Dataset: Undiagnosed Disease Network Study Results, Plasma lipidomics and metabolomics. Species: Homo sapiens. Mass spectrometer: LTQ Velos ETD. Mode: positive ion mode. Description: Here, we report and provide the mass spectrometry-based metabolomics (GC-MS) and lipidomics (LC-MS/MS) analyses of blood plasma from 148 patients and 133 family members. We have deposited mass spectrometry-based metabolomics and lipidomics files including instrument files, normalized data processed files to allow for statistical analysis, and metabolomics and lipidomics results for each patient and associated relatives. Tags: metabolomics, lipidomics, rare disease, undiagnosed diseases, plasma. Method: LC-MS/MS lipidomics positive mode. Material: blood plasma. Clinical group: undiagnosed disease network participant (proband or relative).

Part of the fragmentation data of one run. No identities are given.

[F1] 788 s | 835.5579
(219.1744 100)
(308.1243 60)
(364.1869 45)
(336.1918 26)
(252.0616 9)
(163.1118 8)
(184.0733 5)
(179.1075 3)
(652.6096 3)

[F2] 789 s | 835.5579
(582.1763 100)
(526.1295 83)
(364.1245 78)
(688.4244 48)
(219.1643 33)
(744.3286 28)
(687.7911 23)
(308.0696 20)
(776.5486 10)
(686.6654 8)
(743.2429 7)
(800.6193 7)
(470.1208 6)
(777.4544 6)
(750.3561 6)
(751.1247 5)
(363.2863 5)
(753.5054 5)
(252.0182 4)
(336.2087 4)
(524.5379 4)
(799.9251 3)
(789.5677 3)

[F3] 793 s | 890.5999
(808.3928 100)
(805.3267 45)
(872.5886 32)
(805.9597 20)
(748.7455 18)
(831.4653 17)
(830.4630 17)
(832.6096 12)
(827.3806 12)
(867.8288 11)
(840.7994 10)
(806.7794 9)
(858.6296 9)
(846.8901 8)
(809.1974 8)
(873.6110 8)
(771.3384 8)
(833.7283 8)
(633.4230 8)
(828.9216 7)
(563.3400 6)
(792.4940 6)
(724.6759 5)
(737.4705 5)
(774.5218 5)
(852.7017 5)
(348.1272 5)
(704.4423 5)
(751.4347 4)
(775.3290 4)
(668.4739 4)
(878.8989 4)
(803.8025 4)
(772.3602 4)
(598.1912 4)
(321.2110 4)

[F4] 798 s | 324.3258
(278.2735 100)
(209.1921 68)
(306.2478 13)
(307.3231 12)
(264.0883 4)
(238.2441 4)
(279.1458 3)

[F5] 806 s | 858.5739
(773.2076 100)
(840.5940 51)
(776.5007 46)
(777.4236 46)
(799.3452 42)
(800.4566 42)
(796.7998 28)
(801.4032 26)
(797.9830 26)
(774.0370 25)
(602.3997 24)
(439.3046 17)
(321.1210 17)
(756.6008 14)
(837.1577 13)
(755.1107 13)
(704.4467 13)
(841.5267 13)
(504.4977 13)
(688.4648 12)
(713.4010 11)
(729.6651 11)
(518.3544 10)
(791.7501 10)
(813.4867 10)
(778.6265 10)
(184.1513 9)
(815.0978 9)
(831.4760 9)
(559.0729 9)
(815.8693 8)
(722.3261 8)
(440.2883 8)
(521.5894 8)
(733.4971 8)
(703.4465 7)

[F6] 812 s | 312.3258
(294.2999 100)
(227.0209 45)
(295.2751 44)
(253.2722 21)
(280.0891 19)
(216.2020 19)
(252.2851 15)
(255.1265 14)
(276.1924 14)
(243.1175 11)
(198.8861 11)
(137.1754 9)
(270.3408 9)
(220.2318 9)
(257.2147 8)
(151.0248 7)
(144.9105 7)
(296.2741 6)
(153.0922 6)
(267.2366 6)
(271.2905 6)
(192.1227 5)
(268.2213 5)
(165.2022 4)
(212.1740 4)
(123.1132 4)
(99.0297 3)

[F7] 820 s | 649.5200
(184.0732 100)
(185.0768 32)
(186.0776 15)

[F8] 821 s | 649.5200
(184.0294 100)
(185.0168 34)
(186.0363 16)
(631.5212 12)
(649.5209 4)

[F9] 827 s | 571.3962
(553.3328 100)
(513.2559 85)
(486.1386 69)
(487.2361 41)
(272.3352 37)
(554.4354 37)
(343.2456 33)
(451.3842 30)
(413.3186 26)
(563.2432 23)
(490.0726 21)
(225.1431 20)
(527.0621 18)
(497.2823 17)
(535.4274 17)
(489.0913 17)
(511.2073 17)
(483.4088 15)
(534.6919 15)
(311.1805 14)
(371.2915 14)
(372.1958 13)
(383.1867 12)
(528.2070 11)
(536.4323 11)
(509.2713 11)
(264.1948 10)
(392.0309 10)
(203.0599 10)
(192.9803 10)
(512.0072 10)
(237.2011 10)
(360.2071 9)
(543.3087 9)
(294.8053 9)
(450.6983 8)

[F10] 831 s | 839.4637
(286.9847 100)
(720.5965 6)
(569.2415 5)
(821.4619 4)

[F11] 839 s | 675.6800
(184.0732 100)
(185.0770 30)
(186.0777 12)

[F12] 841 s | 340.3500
(323.3484 100)
(322.3611 13)
(304.3695 7)
(303.3502 4)

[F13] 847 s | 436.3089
(376.3281 100)
(418.5031 22)
(350.9751 14)
(377.3843 14)
(419.2882 10)
(391.3569 9)
(236.2932 8)
(394.1479 7)
(417.7009 6)
(378.0350 6)
(324.2482 5)
(349.3243 5)
(395.3105 4)
(254.2563 4)

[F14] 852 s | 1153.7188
(1122.6942 100)
(1095.6514 76)
(1094.1414 73)
(351.3119 57)
(1037.4452 46)
(1068.6155 46)
(1091.6672 32)
(1137.2227 31)
(1049.5657 29)
(1072.1594 28)
(1093.4806 25)
(1069.3141 22)
(1135.8615 22)
(1013.6180 21)
(1110.8118 21)
(1118.0688 19)
(1133.9252 19)
(1022.2007 18)
(1050.7732 18)
(865.4055 18)
(1040.7156 17)
(1111.8113 16)
(1114.3688 16)
(1006.5699 16)
(577.1647 15)
(960.6878 14)
(587.7971 14)
(515.3032 13)
(1126.4955 13)
(1073.0461 11)
(868.4485 10)
(1066.6376 10)
(994.4044 10)
(1071.4146 9)
(950.7390 9)
(325.2539 9)

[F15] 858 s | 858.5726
(713.5203 100)
(773.1936 27)
(798.4359 26)
(840.3333 20)
(712.6441 17)
(799.5221 16)
(814.3253 14)
(800.5405 12)
(774.5476 10)
(776.5590 8)
(828.3331 6)
(787.6729 6)
(815.0434 6)
(826.4594 6)
(755.2880 6)
(797.3607 5)
(757.7748 5)
(313.2439 5)
(673.5273 5)
(604.5927 5)
(777.4319 5)
(795.8264 4)
(802.4786 4)
(427.5092 4)
(616.3914 4)
(833.3636 4)
(593.2651 4)
(696.6069 3)
(369.4090 3)
(811.5978 3)
(784.9051 3)
(622.8256 3)
(600.1605 3)
(580.1851 3)

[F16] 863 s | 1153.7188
(1068.5673 100)
(1096.1743 56)
(1071.5205 47)
(1091.9406 34)
(1118.9579 32)
(1058.2266 30)
(1123.2852 30)
(966.2773 28)
(1093.4784 26)
(952.5996 25)
(1117.1268 23)
(547.5900 18)
(939.6855 18)
(1110.2053 17)
(897.5431 17)
(1069.3823 16)
(673.9810 15)
(841.5223 15)
(1073.8014 14)
(1018.4672 14)
(847.4091 14)
(601.0570 13)
(1095.1219 13)
(369.0735 13)
(441.6813 13)
(855.3869 13)
(823.4132 13)
(669.7633 12)
(994.5083 12)
(260.1506 12)
(1117.7727 11)
(1080.6019 11)
(454.0316 11)
(816.6858 11)
(659.2131 10)
(949.9631 10)

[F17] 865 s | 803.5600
(219.1743 100)
(220.1776 77)
(221.1805 20)

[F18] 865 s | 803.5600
(219.1928 100)
(220.1647 83)
(786.3948 44)
(221.1718 19)
(730.5183 9)
(203.1324 8)
(785.1111 6)
(204.1105 5)
(729.6111 5)

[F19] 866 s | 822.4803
(766.3895 100)
(604.2632 56)
(763.5312 9)
(548.2452 9)
(386.1881 8)
(804.5554 5)
(737.4523 5)

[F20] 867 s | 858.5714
(640.1896 100)
(772.7908 95)
(800.5306 91)
(840.0711 66)
(604.3231 60)
(840.8699 58)
(798.5656 56)
(776.2827 49)
(822.5474 47)
(713.5652 44)
(773.6117 41)
(774.3239 38)
(799.3457 38)
(814.9946 35)
(422.3112 33)
(802.3584 32)
(762.2795 29)
(447.9439 29)
(696.5258 29)
(777.2821 28)
(826.5814 26)
(827.9790 24)
(479.2210 23)
(496.4538 22)
(534.3579 22)
(797.4065 22)
(694.8288 21)
(184.0307 18)
(785.0353 17)
(703.3064 16)
(673.4674 16)
(755.3229 16)
(578.1238 16)
(779.3090 14)
(832.2070 14)
(359.8913 14)

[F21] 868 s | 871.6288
(219.1497 100)
(786.4218 86)
(789.3281 80)
(812.4737 50)
(811.4708 42)
(827.4459 38)
(728.2217 22)
(787.3592 18)
(830.4374 15)
(854.4006 14)
(752.4335 11)
(610.5382 10)
(587.1361 10)
(755.2686 10)
(559.3571 10)
(593.1776 10)
(629.2013 10)
(437.2582 10)
(743.5662 9)
(799.2189 9)
(771.8395 9)
(843.6013 9)
(863.0947 9)
(515.4221 8)
(809.2496 8)
(797.2568 8)
(671.6069 8)
(814.5814 7)
(654.3414 7)
(731.3491 7)
(427.1113 7)
(202.9942 7)
(625.2762 6)
(706.2274 6)
(756.4435 6)
(511.5745 6)

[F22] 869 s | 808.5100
(808.5147 100)
(370.1741 51)
(589.3445 42)
(371.1772 37)
(152.0067 20)
(588.3410 17)
(219.1745 11)
(241.1564 11)
(590.3470 8)
(220.1780 6)
(242.1600 6)
(372.1796 4)

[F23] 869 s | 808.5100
(589.3503 100)
(370.1542 50)
(588.3942 42)
(371.1523 35)
(808.5189 33)
(590.3327 23)
(241.1179 9)
(242.1068 5)
(372.1323 5)

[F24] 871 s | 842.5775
(520.5945 100)
(782.5371 84)
(806.4935 74)
(759.7628 69)
(775.4530 45)
(813.2886 42)
(753.3789 36)
(699.3856 34)
(726.5429 18)
(722.7418 16)
(264.1891 13)
(757.4178 12)
(824.7067 10)

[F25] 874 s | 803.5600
(219.1744 100)
(220.1777 83)
(184.0732 31)
(221.1801 16)
(185.0765 5)
(659.6324 5)
(461.3374 4)
(142.0527 4)
(118.0213 4)
(365.3226 4)
(192.0578 4)
(378.2744 4)
(531.6829 4)
(608.0286 4)

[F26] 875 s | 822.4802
(822.4890 100)
(184.0732 49)
(604.3336 11)
(766.4350 8)
(386.1717 5)
(426.4166 2)
(243.0976 2)
(376.7249 2)
(650.7009 2)
(144.9738 2)
(656.3602 2)
(465.8033 2)
(132.0818 2)
(182.1789 2)
(670.3819 2)

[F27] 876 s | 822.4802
(604.5111 100)
(766.4839 57)
(804.5912 40)
(763.6845 29)
(184.0918 24)
(740.6671 24)
(737.2493 20)
(764.6719 15)
(386.1884 15)
(805.5233 13)
(588.5540 12)
(762.6730 12)
(778.6646 9)
(549.6109 9)
(542.4532 7)
(605.5522 7)
(741.4121 6)
(794.5568 6)
(459.2755 6)
(370.2101 6)
(767.1849 5)
(664.5421 5)
(462.4145 5)
(639.8550 5)
(739.7316 5)
(779.4653 4)
(257.2084 4)
(496.3483 4)
(583.2351 4)
(751.5151 4)
(777.5990 3)
(548.3516 3)
(523.5757 3)
(781.0460 3)
(702.9195 3)

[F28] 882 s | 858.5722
(800.5595 100)
(773.4167 69)
(776.0456 44)
(798.9054 38)
(798.1956 36)
(814.2111 36)
(777.4319 32)
(606.5686 32)
(834.4580 31)
(840.6259 29)
(673.4668 28)
(695.4567 27)
(771.7195 25)
(841.8589 24)
(774.0753 21)
(826.5001 21)
(815.0629 19)
(718.3372 17)
(658.1119 17)
(808.5195 17)
(713.4296 16)
(705.3096 16)
(616.0878 15)
(687.4294 15)
(659.7323 14)
(494.8508 14)
(520.3217 14)
(783.3157 14)
(715.4456 13)
(736.2769 13)
(598.5303 13)
(735.2811 13)
(733.1826 13)
(801.4358 13)
(763.5944 13)
(614.7902 12)

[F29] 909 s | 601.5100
(314.2441 100)
(313.2474 61)
(315.2458 54)
(270.1859 6)
(269.1385 5)
(271.1172 4)
(204.1321 4)
(203.1371 3)

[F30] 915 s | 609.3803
(591.5988 100)
(549.4648 76)
(475.3090 54)
(419.2759 47)
(590.5434 40)
(592.4060 37)
(526.7893 31)
(253.1989 29)
(309.0999 28)
(567.5755 28)
(551.5997 24)
(552.8436 23)
(515.3936 21)
(553.5763 20)
(568.3145 18)
(524.1778 17)
(471.2707 16)
(479.1879 16)
(363.1622 16)
(184.1068 15)
(581.5750 15)
(433.3565 15)
(165.1611 14)
(536.3812 14)
(587.3850 14)
(541.6722 14)
(487.0704 14)
(529.3537 12)
(245.1889 12)
(565.3975 12)
(575.5980 11)
(394.2804 11)
(548.4808 11)
(463.4362 10)
(330.9024 10)
(491.0638 9)

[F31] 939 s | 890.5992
(872.6209 100)
(805.2998 93)
(302.9740 76)
(816.5339 73)
(830.6033 59)
(747.6308 58)
(808.6688 50)
(619.2786 49)
(666.4734 47)
(831.6074 45)
(807.9300 44)
(871.8812 39)
(806.1263 34)
(832.5905 33)
(828.9393 31)
(545.2020 31)
(834.4922 31)
(846.9224 25)
(828.0181 24)
(574.4683 24)
(724.6373 23)
(728.7598 23)
(571.5695 21)
(774.9207 18)
(817.5600 17)
(561.3227 17)
(848.1797 16)
(809.4985 16)
(723.6237 15)
(812.5309 15)
(679.4935 15)
(873.7316 15)
(584.0278 13)
(792.3962 13)
(706.7798 13)
(801.9153 13)

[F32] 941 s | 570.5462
(272.2105 100)
(225.1487 41)
(254.2276 19)
(328.2628 13)
(496.4747 13)
(135.0379 8)
(149.0491 6)
(271.2440 5)
(123.0232 4)
(137.0262 4)
(207.1319 4)
(121.0285 4)
(172.0888 3)
(151.0599 3)
(125.1568 3)

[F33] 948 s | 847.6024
(789.6519 100)
(788.6519 92)
(762.4766 62)
(787.6107 62)
(829.6529 55)
(660.3375 47)
(811.7191 43)
(581.4035 41)
(765.2574 36)
(803.5782 33)
(771.3647 33)
(389.8808 26)
(763.4520 26)
(830.4544 25)
(794.2496 25)
(725.5342 24)
(766.0567 23)
(760.4714 21)
(626.6848 19)
(515.3309 19)
(746.4225 18)
(522.2986 18)
(683.6033 18)
(517.1342 17)
(786.7227 17)
(664.5082 17)
(820.3225 16)
(733.4650 16)
(594.1221 14)
(601.8292 14)
(648.6135 14)
(533.1980 13)
(283.0414 13)
(548.5425 13)
(776.6682 12)
(184.0988 11)

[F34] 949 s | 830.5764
(645.4706 100)
(812.8099 59)
(771.4414 46)
(685.5076 36)
(744.9807 36)
(748.5288 35)
(184.0666 30)
(812.1238 29)
(743.5079 26)
(570.6003 24)
(784.5166 21)
(813.5544 20)
(684.5172 19)
(674.3591 17)
(756.5353 16)
(772.5804 15)
(770.6241 14)
(673.4749 11)
(745.9429 11)
(690.4891 10)
(795.5369 10)
(799.1749 10)
(700.2037 9)
(566.1846 9)
(588.2027 9)
(768.5470 9)
(661.1506 8)
(488.5829 8)
(630.5059 8)
(513.3842 7)
(540.2276 7)
(805.6197 7)
(185.0342 7)
(800.7288 7)
(785.7758 7)
(487.2945 6)

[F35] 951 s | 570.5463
(272.3355 100)
(225.2115 39)
(514.2875 32)
(254.3091 16)
(496.5966 9)
(135.1647 7)
(149.1236 6)
(123.0214 6)
(137.1399 5)
(121.1148 5)
(515.2443 5)
(513.5252 4)
(151.1499 3)

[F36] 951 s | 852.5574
(282.9290 100)
(570.4857 37)
(592.5018 37)
(610.4467 7)
(264.9842 3)

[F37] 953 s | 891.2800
(631.5799 100)
(609.5353 94)
(283.0526 37)
(649.6299 19)
(816.5219 14)
(303.0488 12)
(809.3531 9)
(806.6252 7)
(873.5546 6)
(817.6140 6)
(545.2625 5)
(872.7988 4)
(831.5373 4)
(666.3606 4)
(592.3572 4)
(747.5900 3)

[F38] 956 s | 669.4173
(611.3751 100)
(669.4122 89)
(651.0690 17)
(651.7588 14)
(428.7126 11)
(609.2289 10)
(308.1896 8)
(283.2226 8)
(640.7104 7)
(582.4695 7)
(595.5078 6)
(587.0952 6)
(477.3765 6)
(497.0595 5)
(398.4308 5)
(405.1978 4)
(483.0138 4)
(569.1811 4)
(606.2172 4)
(571.6232 4)
(624.2992 4)
(284.1970 4)
(584.8281 4)
(512.4865 4)
(554.0691 3)
(349.4218 3)
(488.8174 3)
(613.4609 3)
(605.2558 3)
(493.3634 3)
(361.2668 3)

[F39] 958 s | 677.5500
(184.0732 100)
(185.0769 28)
(186.0777 12)

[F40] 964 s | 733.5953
(184.0766 100)
(715.6911 62)
(697.5242 19)
(675.6051 10)
(569.4059 8)
(674.6310 7)
(617.5078 5)
(593.5974 5)
(641.5838 5)
(550.4354 5)
(716.6316 5)
(532.3251 4)
(698.7645 4)
(635.5963 4)
(602.5442 4)
(570.6230 4)
(673.5490 4)
(524.3790 3)
(269.0684 3)
(534.2488 3)
(184.9856 3)
(604.3036 3)
(653.2042 3)
(477.5351 3)
